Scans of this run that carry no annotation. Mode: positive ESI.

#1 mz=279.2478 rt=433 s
247.2416 <100>
265.2515 <97>
121.1007 <96>
261.2217 <78>
219.2115 <74>
107.0855 <73>
167.1070 <48>
156.1392 <42>
149.0258 <40>
111.1171 <37>
111.0786 <34>
149.0958 <34>
163.1144 <31>
243.2084 <30>
135.0788 <30>
135.1146 <29>
170.1538 <27>
149.1345 <27>

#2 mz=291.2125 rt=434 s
161.0606 <100>
179.0708 <35>
133.0648 <17>
162.0633 <11>
118.0409 <6>
180.0739 <4>
103.0543 <3>
105.0701 <2>
134.0685 <2>
178.0636 <2>
119.0460 <1>
104.0598 <1>
89.0373 <1>

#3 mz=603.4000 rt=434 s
313.1771 <100>
314.1803 <14>
331.1852 <12>
315.1841 <8>
332.1906 <7>
333.1993 <7>
317.1951 <7>
195.0614 <6>
167.1108 <5>
205.1572 <5>
465.2860 <5>
464.2745 <5>
133.1053 <4>
153.0356 <4>
329.2525 <4>
593.3347 <4>
123.0497 <4>
248.1815 <4>

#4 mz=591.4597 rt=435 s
411.3610 <100>
412.3661 <38>
429.3713 <15>
413.3649 <12>
589.4137 <10>
120.0883 <9>
115.0528 <8>
145.1026 <8>
430.3798 <7>
283.2646 <7>
157.1064 <5>
304.2579 <5>
401.2361 <5>
123.1136 <5>
147.1162 <5>
213.1707 <5>
303.2296 <5>
335.2977 <5>

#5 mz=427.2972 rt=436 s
151.0960 <100>
347.3166 <100>
133.0863 <22>
348.3209 <19>
411.1690 <18>
369.1190 <15>
188.1325 <14>
327.0739 <12>
285.2803 <11>
152.1009 <11>
412.1815 <9>
169.0649 <8>
177.1592 <8>
295.0972 <8>
425.2242 <8>
97.1027 <8>
121.0314 <8>
152.0633 <8>

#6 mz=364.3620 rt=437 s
347.3138 <100>
151.0947 <91>
285.2860 <47>
133.0859 <45>
241.1106 <45>
341.6916 <45>
107.0734 <43>
106.0390 <42>
147.1031 <42>
153.1563 <42>
196.1210 <40>
135.1177 <36>
159.0280 <36>
243.0964 <36>
348.3178 <36>
164.0808 <26>
326.2781 <26>

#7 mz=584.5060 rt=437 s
567.4472 <100>
568.4515 <52>
329.3039 <28>
371.2280 <24>
177.1145 <24>
569.4555 <21>
221.1389 <14>
197.2272 <12>
133.0853 <11>
284.2686 <11>
141.1118 <11>
285.2773 <10>
286.2861 <8>
175.0969 <7>
241.2527 <7>
524.4221 <7>
283.2678 <6>
479.3991 <6>

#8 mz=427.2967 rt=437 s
347.3155 <100>
151.0964 <91>
348.3187 <31>
133.0855 <30>
152.0991 <28>
384.1917 <11>
285.2771 <11>
153.0725 <11>
369.1210 <9>
408.4283 <9>
95.0874 <8>
425.3920 <8>
142.0590 <7>
141.1632 <7>
117.0660 <7>
154.0309 <7>
425.2221 <7>
89.0588 <6>

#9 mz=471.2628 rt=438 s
195.1206 <100>
391.1785 <86>
427.2081 <74>
315.1606 <60>
442.3704 <57>
455.3414 <57>
127.1142 <52>
169.0079 <52>
271.2220 <52>
389.2757 <52>
392.3610 <52>
142.9409 <50>
111.1151 <48>
145.0988 <48>
299.2509 <48>
161.1308 <45>
167.1109 <45>
200.1704 <45>

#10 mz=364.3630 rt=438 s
232.0749 <100>
250.0867 <94>
204.0800 <71>
251.0891 <43>
233.0819 <43>
203.0729 <40>
177.0674 <32>
151.0930 <24>
347.3212 <22>
347.2777 <20>
105.0336 <16>
178.0700 <16>
179.0870 <13>
206.0936 <13>
205.0838 <12>
350.2632 <12>
113.1351 <11>
154.0273 <11>

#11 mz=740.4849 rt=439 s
232.0756 <100>
250.0865 <97>
384.1942 <81>
362.2115 <32>
233.0796 <23>
379.2375 <20>
251.0890 <16>
204.0811 <13>
363.2174 <7>
380.2408 <6>
402.2047 <5>
105.0334 <5>
379.2804 <4>
205.0823 <3>
207.0804 <2>
252.0935 <2>
385.1975 <2>
203.0741 <2>

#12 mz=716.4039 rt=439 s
177.0903 <100>
377.1953 <49>
105.0338 <38>
577.3031 <22>
178.0930 <14>
506.2419 <13>
123.0447 <12>
578.3058 <11>
102.0682 <11>
700.3371 <10>
353.2675 <9>
384.1898 <9>
380.2786 <8>
505.2395 <8>
355.2586 <8>
380.1972 <7>
314.8691 <6>
378.1959 <6>

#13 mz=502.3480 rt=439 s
141.1133 <100>
112.0863 <26>
142.1143 <9>
116.0700 <7>
500.3667 <7>
499.3615 <6>
242.2230 <5>
456.1858 <5>
431.2056 <5>
133.1020 <5>
245.1341 <5>
388.0174 <5>
438.1693 <5>
98.0717 <5>
209.0771 <5>
243.1056 <5>
325.2173 <5>
334.6679 <5>

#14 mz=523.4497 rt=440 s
133.0856 <100>
177.1111 <58>
327.2001 <30>
263.2343 <27>
285.2761 <27>
521.2125 <25>
287.0663 <19>
328.2046 <19>
269.2483 <18>
245.2269 <17>
125.0958 <16>
221.1396 <16>
221.1893 <16>
435.3615 <16>
283.2677 <15>
204.0822 <14>
243.2298 <14>
281.2448 <14>

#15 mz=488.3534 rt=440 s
391.3418 <100>
392.3438 <24>
195.1214 <12>
393.3510 <5>
408.3681 <5>
225.2260 <4>
243.2359 <4>
177.1165 <4>
413.3156 <3>
485.3513 <2>
145.1238 <2>
111.0889 <2>
124.9892 <2>
345.2062 <2>
177.1681 <2>
354.1024 <2>
473.3661 <2>
147.1005 <2>

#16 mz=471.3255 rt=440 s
391.3416 <100>
195.1217 <35>
392.3423 <32>
393.3514 <11>
409.1922 <10>
188.1274 <9>
177.1126 <8>
133.0846 <7>
285.2760 <7>
469.3688 <7>
469.3237 <6>
471.3300 <6>
124.9955 <5>
196.1302 <5>
303.2832 <5>
103.0770 <5>
206.1037 <5>
111.1141 <5>

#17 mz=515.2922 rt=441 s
513.3508 <100>
436.4010 <52>
283.2609 <40>
177.0886 <40>
397.2681 <26>
455.3069 <23>
437.4089 <22>
509.8460 <19>
283.2023 <18>
142.9380 <17>
512.3379 <14>
310.1859 <14>
135.1199 <13>
409.1959 <13>
456.3127 <12>
267.2290 <11>
311.2057 <11>
139.0537 <11>

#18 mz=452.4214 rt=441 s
435.3681 <100>
239.1488 <25>
436.3693 <20>
133.0851 <16>
177.1115 <14>
285.2788 <9>
195.1230 <6>
197.2292 <6>
221.1375 <5>
391.3422 <4>
437.3777 <4>
329.3018 <4>
409.1557 <4>
213.1008 <3>
222.1513 <3>
178.1061 <3>
413.2690 <3>
450.3909 <3>

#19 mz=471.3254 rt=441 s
391.3410 <100>
195.1237 <47>
392.3458 <25>
177.1069 <15>
393.3341 <15>
133.0869 <13>
409.1978 <11>
285.2706 <11>
121.1056 <9>
286.2838 <9>
419.2998 <9>
111.1224 <8>
331.2324 <8>
355.1806 <8>
205.0945 <8>
303.2903 <8>
125.0959 <8>
469.3058 <8>

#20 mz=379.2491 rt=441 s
250.0855 <100>
204.0804 <30>
232.0755 <19>
178.0749 <16>
203.0735 <15>
251.0886 <14>
128.0483 <12>
337.1639 <12>
177.0693 <10>
306.2036 <7>
113.1331 <7>
195.0799 <7>
252.0973 <6>
297.2764 <6>
363.1912 <6>
377.2638 <6>
205.0862 <5>

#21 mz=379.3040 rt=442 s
250.0846 <100>
376.7726 <46>
204.0803 <43>
232.0749 <37>
195.1280 <36>
377.3070 <30>
151.0976 <28>
129.0944 <26>
114.0250 <25>
140.9899 <25>
157.0209 <24>
212.0080 <24>
284.2422 <24>
289.2450 <24>
316.1565 <24>
105.0320 <23>
106.0348 <23>
118.0598 <23>

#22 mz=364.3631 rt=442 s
151.0950 <100>
347.3154 <52>
133.0865 <44>
152.1004 <26>
348.3164 <16>
271.2611 <12>
107.0712 <12>
111.1186 <11>
204.0850 <11>
141.1656 <10>
362.3077 <9>
143.0892 <8>
349.3301 <8>
106.0348 <8>
241.2554 <8>
149.0237 <7>
164.0799 <7>
202.0593 <7>

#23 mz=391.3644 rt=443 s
195.1229 <100>
133.0854 <82>
177.1138 <26>
151.0974 <20>
295.2621 <19>
134.0891 <15>
107.0692 <10>
285.2789 <10>
197.2264 <8>
149.0222 <7>
233.1839 <6>
142.1691 <6>
141.1575 <6>
196.1244 <6>
347.3170 <6>
303.2930 <4>
251.1281 <4>
241.2461 <4>

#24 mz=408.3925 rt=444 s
391.3411 <100>
195.1226 <43>
392.3461 <22>
133.0848 <14>
177.1118 <7>
196.1259 <4>
393.3487 <4>
285.2785 <3>
111.1185 <3>
197.2258 <3>
151.0958 <2>
329.3025 <2>
134.0876 <2>
107.0705 <2>
178.1182 <2>
125.1332 <1>
113.1292 <1>
127.1479 <1>

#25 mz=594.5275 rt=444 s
145.1219 <100>
289.2397 <26>
577.4556 <25>
217.1807 <21>
290.2329 <13>
146.1254 <13>
147.1255 <12>
362.2953 <12>
327.2424 <9>
223.0678 <9>
433.3756 <9>
435.7047 <9>
589.4134 <9>
331.1780 <8>
437.2457 <8>
538.4183 <8>
251.1312 <8>
505.4257 <8>

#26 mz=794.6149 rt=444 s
790.6142 <100>
791.6198 <45>
325.2745 <44>
679.4661 <35>
174.1545 <34>
789.6260 <32>
199.1167 <31>
216.1707 <27>
245.1869 <27>
213.1471 <26>
471.8229 <26>
784.2582 <26>
224.9812 <25>
284.0846 <25>
399.7555 <25>
659.4482 <25>
125.0603 <24>
250.1774 <24>

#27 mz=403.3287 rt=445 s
171.1383 <100>
172.1406 <27>
401.4221 <18>
400.4217 <13>
385.3428 <13>
383.4102 <9>
384.4053 <9>
177.1601 <8>
387.3461 <8>
386.3480 <8>
185.1445 <8>
363.3123 <7>
119.0881 <7>
323.1410 <7>
238.9633 <6>
241.0578 <6>
311.2793 <6>
367.3391 <6>

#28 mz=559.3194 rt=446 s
397.2038 <100>
480.4304 <70>
557.3413 <70>
105.0340 <67>
133.9829 <63>
411.3027 <63>
99.0537 <60>
478.2144 <53>
495.1968 <53>
155.1060 <51>
203.1403 <51>
446.7717 <51>
245.1216 <49>
339.2956 <49>
541.4028 <49>
217.1072 <46>
537.3903 <46>
141.1103 <44>

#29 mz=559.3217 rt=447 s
142.9392 <100>
480.4231 <59>
439.3326 <42>
133.0892 <38>
91.0521 <30>
487.3442 <26>
232.1286 <24>
237.0725 <24>
152.0362 <23>
193.0479 <23>
339.2809 <23>
455.3328 <23>
119.0816 <22>
141.9310 <22>
221.1325 <22>
525.4786 <22>
121.1003 <21>
127.1097 <21>

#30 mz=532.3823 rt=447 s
435.3682 <100>
452.3943 <41>
436.3728 <38>
453.3949 <16>
457.3479 <13>
119.0844 <12>
437.3711 <9>
177.1090 <8>
529.3546 <8>
375.1897 <8>
239.1491 <7>
221.1361 <6>
520.0239 <5>
310.2805 <5>
133.0818 <5>
156.0930 <5>
249.1471 <5>
287.2002 <5>

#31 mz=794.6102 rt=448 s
790.6091 <100>
283.2619 <89>
481.2783 <71>
792.9570 <71>
791.5580 <55>
537.7683 <51>
217.1863 <49>
781.5328 <49>
362.1878 <47>
344.1985 <45>
231.1845 <42>
533.1860 <42>
134.9581 <38>
257.0224 <38>
267.1607 <38>
365.1346 <38>
493.2786 <38>
647.9025 <38>

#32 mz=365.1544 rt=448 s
343.1782 <100>
347.3001 <83>
141.1646 <81>
189.0031 <62>
243.0966 <62>
337.2004 <60>
363.2745 <60>
183.0458 <57>
333.2110 <57>
335.2792 <55>
325.1707 <50>
338.2099 <48>
128.9859 <45>
205.0234 <45>
211.0740 <45>
305.2374 <31>

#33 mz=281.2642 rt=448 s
245.2266 <100>
263.2368 <81>
133.1007 <47>
175.1473 <35>
246.2305 <32>
95.0861 <32>
165.1252 <32>
97.1010 <31>
161.1323 <31>
135.1185 <29>
119.0848 <28>
151.1112 <28>
147.1170 <27>
193.1555 <27>
123.0794 <24>
163.1463 <24>
137.1326 <24>
207.1739 <23>

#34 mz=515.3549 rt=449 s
435.3689 <100>
513.3558 <27>
436.3734 <24>
515.3580 <22>
177.0914 <17>
239.1500 <15>
105.0328 <10>
285.2766 <9>
183.0997 <8>
236.0160 <8>
139.0748 <7>
121.1056 <7>
239.2001 <7>
227.1263 <6>
299.2714 <6>
371.2565 <6>
377.1910 <6>
285.3058 <6>

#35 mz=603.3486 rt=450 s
483.3650 <100>
255.1519 <46>
239.0880 <42>
499.3539 <42>
523.3582 <42>
265.1082 <41>
456.3322 <37>
601.3735 <37>
293.2078 <36>
153.1266 <34>
237.0739 <34>
553.2682 <34>
144.0732 <32>
257.1181 <30>
523.4116 <30>
180.9832 <29>
235.2072 <29>
281.8974 <29>

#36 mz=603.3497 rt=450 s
483.3673 <100>
142.9372 <59>
524.4466 <43>
525.4562 <41>
499.3507 <39>
435.2955 <39>
303.2353 <38>
237.0677 <33>
439.3381 <31>
523.3629 <29>
484.3670 <28>
265.1133 <25>
411.3091 <25>
395.3080 <24>
500.3627 <24>
191.1145 <23>
221.0758 <23>
480.4269 <23>

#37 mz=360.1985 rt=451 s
163.0745 <100>
105.0338 <35>
164.0807 <24>
123.1180 <15>
341.0959 <8>
117.9949 <8>
133.0869 <7>
357.1879 <7>
95.0854 <7>
106.0364 <7>
135.1129 <7>
140.9828 <7>
165.0763 <7>
251.0934 <7>
151.0987 <6>
211.2126 <6>
162.9706 <6>
253.0567 <6>

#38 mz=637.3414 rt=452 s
581.2400 <100>
337.0215 <68>
501.3812 <43>
239.0471 <34>
393.0869 <34>
147.1171 <27>
227.0468 <22>
146.0979 <21>
502.3771 <21>
599.4180 <21>
163.0150 <19>
338.0345 <19>
373.2204 <19>
151.0156 <18>
286.1794 <16>
561.3738 <16>
582.2458 <16>
175.0189 <15>

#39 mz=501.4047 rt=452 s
499.3698 <100>
146.1279 <94>
109.1050 <84>
133.1029 <84>
225.2139 <84>
485.7390 <77>
498.3073 <77>
157.0682 <74>
348.7205 <74>
361.2499 <74>
380.2358 <74>
455.3303 <74>
125.1314 <71>
141.1221 <71>
83.9438 <68>
123.1158 <68>
137.0634 <68>
286.2467 <68>

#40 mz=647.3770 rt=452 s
527.3903 <100>
239.0860 <46>
543.3948 <46>
528.3943 <44>
142.9399 <38>
337.1023 <36>
283.1121 <30>
298.1682 <29>
567.3850 <29>
195.0669 <29>
448.7572 <29>
570.4971 <28>
141.1137 <25>
95.0507 <24>
151.0365 <23>
221.1360 <23>
322.9265 <23>
339.7167 <23>

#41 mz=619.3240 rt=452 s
540.4465 <100>
541.4536 <29>
523.4216 <28>
524.4283 <12>
327.1971 <10>
337.1163 <9>
87.0449 <8>
525.4327 <7>
365.1321 <6>
122.0658 <6>
233.1747 <6>
616.4620 <6>
211.2473 <6>
221.1372 <6>
593.2812 <6>
594.5021 <6>
142.1134 <6>
207.2126 <6>

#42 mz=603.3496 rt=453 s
483.3641 <100>
142.9393 <72>
484.3664 <69>
133.0839 <59>
524.4496 <54>
523.4167 <51>
327.2025 <44>
221.0706 <39>
151.0389 <37>
435.2992 <37>
265.1012 <36>
177.1092 <32>
600.3306 <31>
360.1850 <28>
600.4746 <28>
480.3492 <26>
499.3565 <26>
109.0302 <25>

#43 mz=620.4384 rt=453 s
540.4448 <100>
541.4488 <29>
523.4153 <26>
545.4041 <26>
524.4248 <9>
542.4540 <6>
525.4317 <5>
618.8682 <4>
384.1848 <4>
305.1752 <4>
256.2325 <4>
315.2379 <4>
331.2177 <3>
415.3559 <3>
481.1620 <3>
243.1303 <3>
318.1036 <3>
356.2078 <3>

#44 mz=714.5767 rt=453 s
283.2643 <100>
697.5079 <23>
284.2650 <21>
589.4279 <19>
647.3381 <13>
311.3012 <13>
633.4451 <13>
377.1913 <13>
712.0056 <13>
634.4553 <12>
711.5016 <11>
577.3078 <10>
251.8058 <9>
283.8366 <9>
698.5081 <8>
704.0416 <8>
343.1994 <8>
712.5192 <8>

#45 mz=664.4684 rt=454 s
584.4734 <100>
589.4277 <36>
585.4771 <34>
567.4437 <23>
586.4783 <8>
329.3033 <7>
569.4628 <7>
587.4744 <7>
133.0868 <7>
568.4715 <6>
141.1138 <5>
337.1110 <5>
221.1418 <4>
661.4247 <4>
365.1359 <4>
585.5500 <4>
628.4954 <4>
659.4456 <4>

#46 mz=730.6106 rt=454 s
633.4518 <100>
634.4559 <41>
635.4633 <24>
615.4393 <16>
713.5456 <14>
714.5584 <11>
117.0902 <10>
636.4658 <10>
415.2423 <9>
649.4225 <9>
494.3164 <8>
347.7260 <6>
301.0381 <6>
728.4471 <6>
153.1633 <6>
221.1418 <6>
287.1440 <6>
359.2611 <6>

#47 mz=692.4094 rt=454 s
571.4186 <100>
572.4234 <70>
573.4265 <21>
142.9387 <16>
239.0879 <15>
611.4654 <13>
283.1141 <11>
587.4079 <11>
590.4341 <11>
309.1266 <10>
133.0876 <9>
690.4901 <9>
265.1004 <8>
221.1341 <8>
243.1149 <8>
287.1450 <8>
391.2782 <8>
124.0803 <7>

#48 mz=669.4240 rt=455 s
589.4282 <100>
590.4304 <30>
283.2630 <13>
667.4829 <7>
591.4401 <6>
133.0854 <5>
545.4040 <5>
284.2651 <5>
659.4725 <5>
584.4659 <4>
546.4008 <4>
586.4775 <3>
203.1233 <3>
177.1098 <3>
661.4309 <3>
653.4792 <2>
495.8669 <2>
125.0937 <2>

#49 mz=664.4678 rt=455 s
584.4742 <100>
589.4293 <29>
585.4766 <27>
567.4463 <27>
568.4480 <13>
177.1113 <11>
586.4785 <11>
661.4872 <10>
329.3029 <6>
384.7580 <5>
658.9512 <5>
133.0860 <5>
536.3998 <5>
117.0918 <5>
243.1459 <5>
252.1626 <5>
335.2136 <5>
210.1161 <5>

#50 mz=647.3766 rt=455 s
527.3911 <100>
567.4468 <79>
528.3970 <65>
239.0846 <54>
337.1004 <43>
568.4559 <43>
307.2655 <41>
286.2804 <37>
644.3951 <36>
265.0960 <35>
114.0165 <33>
223.1124 <31>
567.3867 <28>
282.1010 <27>
347.1482 <27>
215.1488 <26>
141.1127 <25>
151.0366 <25>

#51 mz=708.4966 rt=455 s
628.4985 <100>
629.5002 <32>
365.1327 <29>
612.4922 <19>
283.2622 <13>
630.5088 <12>
611.4762 <11>
415.2459 <10>
366.1379 <10>
337.1076 <9>
705.4506 <8>
285.2957 <7>
386.0968 <7>
633.4465 <7>
117.0950 <6>
327.2101 <6>
537.4087 <6>
308.1199 <6>

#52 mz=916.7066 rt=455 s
789.9939 <100>
677.9811 <95>
309.2797 <78>
565.9596 <59>
321.9300 <56>
453.9514 <46>
310.2860 <43>
250.9125 <41>
433.9458 <36>
545.9597 <30>
454.9370 <29>
341.9376 <24>
780.4230 <22>
319.9331 <20>
543.9717 <20>
791.0116 <20>
548.9555 <20>
95.0118 <19>

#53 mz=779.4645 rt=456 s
659.4686 <100>
660.4776 <63>
678.4850 <40>
265.1012 <17>
661.4674 <16>
679.4867 <16>
680.4899 <14>
239.1277 <13>
283.1225 <13>
615.4506 <13>
699.5120 <12>
239.0845 <11>
365.2248 <11>
331.1749 <10>
359.1973 <10>
361.9608 <9>
465.3288 <9>
717.4569 <9>

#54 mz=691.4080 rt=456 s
571.4177 <100>
611.4704 <45>
590.4385 <24>
265.1043 <22>
572.4209 <21>
415.2522 <19>
239.0853 <17>
688.5358 <17>
527.3936 <15>
133.0843 <14>
589.4210 <13>
612.4824 <13>
573.4232 <10>
243.1200 <10>
265.1637 <10>
391.2880 <9>
312.1955 <9>
588.4217 <9>

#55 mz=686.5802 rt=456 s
589.4271 <100>
590.4321 <30>
669.5160 <18>
571.4208 <11>
591.4438 <8>
459.2791 <7>
605.4055 <7>
670.5229 <6>
125.1003 <5>
243.1552 <5>
379.2029 <5>
273.0420 <4>
283.1119 <4>
435.8044 <4>
239.0925 <4>
343.3248 <4>
669.4640 <4>
114.0865 <4>

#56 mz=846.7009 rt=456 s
231.1972 <100>
721.5084 <98>
765.5342 <98>
173.1530 <84>
175.1292 <72>
174.1606 <68>
830.6093 <56>
843.5981 <56>
465.3288 <49>
97.0653 <46>
722.5319 <46>
115.1111 <44>
766.5359 <44>
275.2047 <42>
751.5239 <42>
279.1568 <40>
487.2213 <40>
191.1619 <39>

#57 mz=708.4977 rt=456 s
628.5005 <100>
629.4976 <44>
611.4787 <20>
365.1366 <14>
633.4532 <13>
133.0869 <12>
630.5060 <12>
366.1346 <9>
705.4934 <7>
480.9573 <6>
692.4456 <6>
403.2435 <6>
612.5075 <6>
121.0684 <6>
631.0602 <6>
303.1600 <5>
305.2961 <5>
151.1109 <5>

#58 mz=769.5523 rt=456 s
672.5249 <100>
677.4821 <90>
673.5268 <48>
674.5283 <17>
655.4974 <9>
678.4926 <7>
510.6632 <6>
675.5428 <5>
93.0684 <5>
101.0643 <5>
672.4518 <5>
224.1768 <4>
352.2304 <4>
500.2710 <4>
596.6662 <4>
125.0981 <4>
204.9692 <4>
131.0671 <4>

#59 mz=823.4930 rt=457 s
722.5087 <100>
703.4954 <82>
723.5140 <39>
721.5018 <27>
309.2787 <25>
704.4955 <23>
821.5284 <18>
115.1118 <18>
441.2342 <15>
485.2523 <12>
743.5551 <12>
233.1748 <11>
121.0968 <10>
375.2088 <10>
131.0671 <10>
155.0664 <10>
236.1595 <10>
175.1415 <9>

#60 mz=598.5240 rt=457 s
581.4614 <100>
582.4660 <69>
371.2256 <33>
133.0875 <30>
177.1124 <24>
583.4708 <19>
221.1374 <15>
343.3205 <14>
301.2074 <13>
327.1989 <13>
353.2270 <12>
595.3765 <12>
283.1518 <12>
255.2668 <11>
141.1126 <10>
175.1309 <10>
300.2957 <10>
493.4008 <10>

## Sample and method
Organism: Homo sapiens
Acquired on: maXis
Sample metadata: material: skin swab
Data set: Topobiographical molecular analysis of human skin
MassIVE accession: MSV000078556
